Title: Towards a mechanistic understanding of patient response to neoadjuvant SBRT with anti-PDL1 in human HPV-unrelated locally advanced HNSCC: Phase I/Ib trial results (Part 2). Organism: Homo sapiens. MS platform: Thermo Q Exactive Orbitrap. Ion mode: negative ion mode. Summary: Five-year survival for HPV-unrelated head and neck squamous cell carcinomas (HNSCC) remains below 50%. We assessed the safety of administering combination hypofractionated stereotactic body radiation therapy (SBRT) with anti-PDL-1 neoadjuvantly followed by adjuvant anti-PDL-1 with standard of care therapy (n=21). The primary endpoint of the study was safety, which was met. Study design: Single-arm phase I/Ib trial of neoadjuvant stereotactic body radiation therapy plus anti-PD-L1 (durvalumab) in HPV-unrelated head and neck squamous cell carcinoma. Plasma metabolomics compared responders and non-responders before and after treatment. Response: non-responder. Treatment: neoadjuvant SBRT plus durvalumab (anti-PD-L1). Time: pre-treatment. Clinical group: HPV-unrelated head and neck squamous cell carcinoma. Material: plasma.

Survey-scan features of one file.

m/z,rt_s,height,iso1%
191.020,222,2.1e4,-
185.009,222,2.9e4,-
278.116,222,2.7e4,-
291.111,222,2.4e4,-
203.068,222,2.3e4,-
174.049,222,3.3e4,-
217.047,222,2.2e4,-
193.051,222,2.1e4,-
154.027,223,1.7e5,-
182.010,223,6.0e4,-
170.035,223,5.7e4,-
199.025,223,4.3e4,-
127.016,223,3.9e4,-
150.017,223,3.7e4,-
134.046,223,3.4e4,-
178.049,223,3.3e4,-
126.008,223,3.2e4,-
162.053,223,2.9e4,-
186.053,223,2.9e4,-
278.079,223,2.8e4,-
262.048,223,2.6e4,-
186.030,223,2.6e4,-
289.095,223,2.1e4,-
174.077,223,1.0e5,-
251.068,223,4.7e4,-
172.070,223,3.7e4,-
402.312,223,3.7e4,-
197.082,223,3.7e4,-
170.071,223,2.7e4,-
134.018,223,2.5e4,-
164.057,223,2.3e4,-
226.060,223,2.1e4,-
329.269,224,1.7e5,26
319.241,224,7.9e4,-
613.559,224,7.7e4,52
177.077,224,7.2e4,-
445.371,224,5.7e4,-
199.081,224,2.5e4,-
365.218,226,5.8e4,-
636.261,226,5.7e4,-
792.531,226,2.8e4,-
88.003,226,1.6e5,-
842.591,226,1.5e5,48
478.294,226,1.3e5,23
868.607,226,1.1e5,54
476.278,226,1.0e5,26
102.955,226,1.0e5,-
660.350,226,9.9e4,-
351.203,226,9.3e4,-
452.278,226,9.1e4,-
552.331,226,8.6e4,29
285.083,226,8.6e4,-
134.046,226,8.5e4,-
646.334,226,8.5e4,-
504.308,226,7.0e4,-
602.347,226,7.0e4,-
116.034,226,6.5e4,-
766.539,226,5.7e4,54
759.566,226,5.4e4,45
500.278,226,4.9e4,-
173.056,226,4.8e4,-
182.031,226,4.7e4,-
305.197,226,4.3e4,-
538.315,226,4.1e4,-
480.310,226,4.0e4,-
215.032,226,3.5e4,-
351.252,226,3.4e4,-
341.999,226,3.3e4,-
102.018,226,3.1e4,-
733.551,226,3.0e4,-
588.330,226,2.9e4,-
722.513,226,2.8e4,-
800.544,226,2.3e4,-
219.087,226,2.2e4,-
764.523,226,2.1e4,-
72.992,227,1.9e5,-
234.975,227,1.8e5,-
840.576,227,1.8e5,53
144.922,227,1.6e5,-
160.910,227,1.1e5,-
830.592,227,1.1e5,51
747.566,227,1.1e5,48
142.974,227,1.1e5,-
804.575,227,1.0e5,47
211.921,227,9.6e4,-
235.973,227,9.6e4,-
208.934,227,8.8e4,-
885.549,227,8.5e4,40
103.039,227,8.5e4,-
826.561,227,7.9e4,47
115.002,227,7.5e4,-
215.104,227,7.2e4,-
99.924,227,6.9e4,-
288.778,227,6.9e4,-
828.575,227,6.7e4,47
281.248,227,6.6e4,-
156.943,227,6.5e4,-
84.008,227,6.4e4,-
135.970,227,6.2e4,-
871.690,227,5.8e4,60
236.971,227,5.7e4,-
814.561,227,5.3e4,53
866.591,227,5.3e4,51
137.023,227,5.0e4,-
869.675,227,4.5e4,56
132.867,227,4.4e4,-
864.575,227,4.4e4,60
789.613,227,4.3e4,-
854.591,227,3.9e4,47
787.598,227,3.4e4,-
215.092,227,3.3e4,-
887.562,227,3.1e4,-
857.675,227,3.0e4,-
88.039,227,2.9e4,-
742.538,227,2.8e4,-
221.081,227,2.6e4,-
540.365,227,2.5e4,-
217.108,227,2.4e4,-
217.072,227,2.4e4,-
92.926,227,2.4e4,-
745.549,227,2.2e4,-
790.562,227,2.2e4,-
861.550,227,2.2e4,-
169.086,227,2.1e4,-
193.072,227,2.1e4,-
845.670,227,2.0e4,-
852.612,227,1.7e4,-
217.002,227,1.5e5,-
274.879,227,1.3e5,-
100.003,227,1.2e5,-
135.893,227,1.2e5,-
241.144,227,1.1e5,-
123.901,227,1.1e5,-
165.018,227,1.1e5,-
201.025,227,1.0e5,-
174.953,227,1.0e5,-
197.901,227,1.0e5,-
215.009,227,9.2e4,-
210.930,227,8.5e4,-
131.070,227,8.4e4,-
192.911,227,8.3e4,-
202.987,227,7.2e4,-
201.112,227,7.0e4,-
295.807,227,5.6e4,-
149.082,227,5.6e4,-
165.077,227,5.4e4,-
132.899,227,4.7e4,-
554.347,227,4.4e4,-
137.891,227,4.2e4,-
146.023,227,4.2e4,-
202.072,227,4.0e4,-
189.112,227,3.7e4,-
248.973,227,3.4e4,-
175.097,227,3.2e4,-
232.924,227,2.9e4,-
268.131,227,2.8e4,-
176.093,227,2.6e4,-
164.082,227,2.5e4,-
566.382,227,2.3e4,-
229.108,227,2.2e4,-
188.971,227,2.2e4,-
217.084,227,2.2e4,-
241.217,227,1.9e4,-
171.067,227,1.9e5,-
276.874,227,1.8e5,-
157.051,227,1.7e5,-
146.071,227,1.4e5,-
161.082,227,1.4e5,-
186.078,227,1.4e5,-
163.061,227,1.3e5,-
171.102,227,1.2e5,-
134.071,227,1.2e5,-
144.055,227,1.2e5,-
148.062,227,1.2e5,-
108.055,227,1.0e5,-
162.077,227,9.8e4,-
200.093,227,9.7e4,-
172.062,227,9.6e4,-
175.062,227,9.3e4,-
213.089,227,8.9e4,-
198.078,227,7.8e4,-
96.055,227,7.6e4,-
225.089,227,7.5e4,-
81.044,227,7.4e4,-
185.082,227,7.4e4,-
177.077,227,7.1e4,-
188.093,227,7.1e4,-
157.086,227,7.0e4,-
201.088,227,6.8e4,-
240.160,227,6.6e4,-
174.078,227,6.1e4,-
229.144,227,6.1e4,-
189.077,227,6.0e4,-
145.086,227,5.7e4,-
215.128,227,5.4e4,-
160.061,227,5.2e4,-
212.093,227,5.0e4,-
227.104,227,4.9e4,-
183.067,227,4.7e4,-
237.089,227,4.5e4,-
